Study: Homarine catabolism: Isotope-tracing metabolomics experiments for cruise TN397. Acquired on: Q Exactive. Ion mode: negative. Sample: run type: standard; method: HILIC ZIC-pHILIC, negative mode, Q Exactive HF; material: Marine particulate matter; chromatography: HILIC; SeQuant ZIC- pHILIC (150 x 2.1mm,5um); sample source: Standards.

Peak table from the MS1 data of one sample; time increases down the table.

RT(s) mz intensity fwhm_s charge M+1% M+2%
995 84.044 7.4e4 44 - - -
995 114.933 5.7e4 88 - - -
995 230.105 4.9e4 31 - - -
995 112.985 4.7e4 20 - - -
995 80.011 4.6e4 16 - - -
995 109.051 4.2e4 18 - - -
995 132.039 4.0e4 11 - - -
996 124.051 4.8e5 145 - - -
996 84.008 2.2e5 478 - - -
996 96.044 6.7e4 20 - - -
996 168.041 6.2e4 4 - - -
996 160.070 5.7e4 17 - - -
996 182.047 5.4e4 18 - - -
996 172.070 5.2e4 14 - - -
996 134.054 4.3e4 16 - - -
997 107.024 5.0e5 41 - - -
997 125.035 2.9e5 158 - - -
997 137.035 2.2e5 125 - - -
997 119.060 1.3e5 21 - - -
997 200.057 7.0e4 28 - - -
997 228.070 6.5e4 21 - - -
997 99.055 6.0e4 55 - - -
997 162.030 5.4e4 23 - - -
997 153.030 5.2e4 17 - - -
997 127.014 5.1e4 6 - - -
997 232.084 4.9e4 6 - - -
998 97.040 4.9e5 344 - - -
998 116.024 2.5e5 56 - - -
998 114.019 2.3e5 75 - - -
998 112.998 2.0e5 36 - - -
998 141.001 9.5e4 47 - - -
998 136.014 6.6e4 16 - - -
998 155.036 5.8e4 24 - - -
998 219.088 3.7e4 6 - - -
999 61.998 1.0e5 30 - - -
999 144.019 5.1e4 12 - - -
999 191.019 4.5e4 7 - - -
999 150.959 4.2e4 7 - - -
999 137.071 4.2e4 18 - - -
1000 111.019 2.4e5 56 - - -
1000 80.024 5.7e4 32 - - -
1002 283.265 6.8e4 55 - - -
1002 180.077 5.8e4 34 - - -
1003 96.969 4.8e5 80 - - -
1003 114.055 4.7e4 14 - - -
1004 149.962 4.2e4 9 - - -
1004 91.039 4.1e4 12 - - -
1005 204.089 7.5e4 13 - - -
1005 123.038 4.0e4 17 - - -
1005 207.953 4.0e4 18 - - -
1006 131.082 6.6e4 16 - - -
1006 112.050 4.5e4 9 - - -
1007 135.038 5.5e4 31 - - -
1007 170.047 5.4e4 18 - - -
1007 241.084 4.7e4 6 - - -
1008 123.055 5.2e5 67 - - -
1008 159.067 4.6e5 256 - - -
1008 161.092 9.7e4 30 - - -
1008 108.044 7.1e4 14 - - -
1008 230.105 5.9e4 8 - - -
1008 109.003 3.8e4 9 - - -
1008 107.037 1.2e5 140 - - -
1008 118.004 6.0e4 23 - - -
1008 255.100 6.0e4 9 - - -
1008 119.043 5.1e4 15 - - -
1008 134.894 4.8e4 27 - - -
1008 158.055 4.7e4 4 - - -
1008 149.082 4.4e4 6 - - -
1008 102.988 3.8e4 8 - - -
1008 242.105 3.7e4 7 - - -
1009 188.094 5.4e4 23 - - -
1010 176.057 5.9e4 66 - - -
1011 82.048 4.0e4 8 - - -
1012 176.082 8.5e4 51 - - -
1012 116.034 8.2e4 68 - - -
1012 66.017 6.9e4 20 - - -
1012 177.041 5.7e4 20 - - -
1012 168.041 5.6e4 12 - - -
1012 165.041 5.6e4 7 - - -
1012 94.963 4.6e4 6 - - -
1012 208.950 4.3e4 5 - - -
1012 226.880 4.2e4 6 - - -
1013 155.036 6.3e4 9 - - -
1014 94.040 1.1e5 55 - - -
1014 115.006 7.8e4 11 - - -
1014 180.077 6.3e4 6 - - -
1014 243.100 5.8e4 64 - - -
1014 256.947 5.6e4 20 - - -
1014 164.057 5.4e4 11 - - -
1015 214.082 9.7e4 7 - - -
1016 118.926 4.8e4 7 - - -
1016 272.925 3.6e4 7 - - -
1017 61.037 7.3e4 25 - - -
1017 228.070 6.4e4 23 - - -
1017 168.077 5.4e4 11 - - -
1019 98.966 1.9e5 224 - - -
1019 172.051 6.0e4 34 - - -
1019 164.939 4.0e4 14 - - -
1019 151.070 3.8e4 17 - - -
1020 99.925 5.5e4 48 - - -
1020 192.077 4.7e4 7 - - -
1020 112.051 5.0e4 11 - - -
1020 160.070 4.9e4 8 - - -
1020 226.073 3.7e4 6 - - -
1021 61.002 3.4e5 6 - - -
1021 229.084 5.9e4 23 - - -
1021 164.065 5.5e4 24 - - -
1021 103.029 4.0e4 6 - - -
1022 241.085 4.9e4 10 - - -
1023 61.017 3.7e5 4 - - -
1023 82.048 4.9e4 7 - - -
1023 218.068 4.8e4 7 - - -
1023 119.048 4.1e4 16 - - -
1023 185.046 3.8e4 15 - - -
1023 99.044 3.7e4 7 - - -
1024 108.032 3.7e4 7 - - -
1025 208.950 6.1e4 14 - - -
1025 125.071 4.9e4 18 - - -
1025 127.014 4.0e4 5 - - -
1025 190.062 3.8e4 9 - - -
1025 88.039 3.6e4 8 - - -
1026 61.001 4.6e5 11 - - -
1026 61.027 1.0e5 11 - - -
1026 165.041 4.6e4 16 - - -
1026 134.054 4.1e4 8 - - -
1027 205.159 5.8e4 18 - - -
1028 155.045 6.2e4 25 - - -
1028 123.038 5.5e4 18 - - -
1028 207.953 4.5e4 11 - - -
1028 149.962 4.1e4 6 - - -
1029 123.067 5.4e4 19 - - -
1032 93.000 3.8e4 8 - - -
1032 102.019 3.6e4 14 - - -
1033 176.057 4.7e4 9 - - -
1034 61.005 6.3e4 13 - - -
1034 121.059 6.0e4 31 - - -
1034 127.014 3.6e4 7 - - -
1035 66.017 5.3e4 6 - - -
1035 135.038 4.7e4 18 - - -
1035 83.032 4.2e4 16 - - -
1035 113.023 4.0e4 9 - - -
1035 226.879 4.0e4 9 - - -
1036 272.924 5.4e4 8 - - -
1037 92.026 5.0e4 9 - - -
1037 102.988 4.3e4 9 - - -
1038 96.032 3.6e4 13 - - -
1039 117.928 1.3e5 64 - - -
1039 68.024 6.0e4 26 - - -
1039 80.024 5.9e4 10 - - -
1039 218.105 4.3e4 10 - - -
1040 150.959 6.8e4 105 - - -
1040 114.055 4.5e4 27 - - -
1041 168.041 5.7e4 36 - - -
1041 180.077 5.5e4 38 - - -
1041 119.048 4.6e4 16 - - -
1041 188.094 4.5e4 6 - - -
1042 211.074 5.7e4 41 - - -
1042 239.105 4.5e4 6 - - -
1043 194.906 1.1e5 46 - - -
1043 61.036 9.5e4 18 - - -
1043 141.066 6.5e4 16 - - -
1043 172.070 4.8e4 23 - - -
1043 164.065 4.7e4 5 - - -
1043 61.027 7.6e4 11 - - -
1043 96.044 6.2e4 33 - - -
1043 118.004 4.8e4 18 - - -
1044 227.058 4.7e4 23 - - -
1044 172.007 4.1e4 8 - - -
1044 93.000 3.7e4 6 - - -
1045 226.878 3.9e4 19 - - -
1047 127.014 4.3e4 12 - - -
1048 109.003 4.9e4 10 - - -
1048 102.988 4.6e4 14 - - -
1049 211.912 4.8e4 9 - - -
1050 239.105 4.0e4 20 - - -
1051 128.009 4.2e4 8 - - -
1052 126.030 8.3e4 20 - - -
1052 82.048 6.1e4 18 - - -
1052 149.082 4.4e4 7 - - -
1053 164.065 8.2e4 11 - - -
1053 229.084 6.3e4 19 - - -
1053 199.073 6.3e4 21 - - -
1053 155.045 5.2e4 8 - - -
1053 185.046 5.2e4 9 - - -
1053 156.041 5.1e4 8 - - -
1053 112.003 4.8e4 26 - - -
1053 108.032 4.6e4 23 - - -
1053 134.054 4.4e4 18 - - -
1053 192.089 4.1e4 7 - - -
1053 256.947 4.1e4 11 - - -
1053 153.066 3.8e4 7 - - -
1054 112.936 1.6e5 17 - - -
1054 162.030 7.0e4 20 - - -
1054 147.030 1.3e5 8 - - -
1054 61.027 8.0e4 10 - - -
1054 96.019 7.6e4 53 - - -
1054 165.041 7.4e4 29 - - -
1054 123.030 7.0e4 34 - - -
1054 255.100 6.6e4 19 - - -
1054 199.062 6.3e4 45 - - -
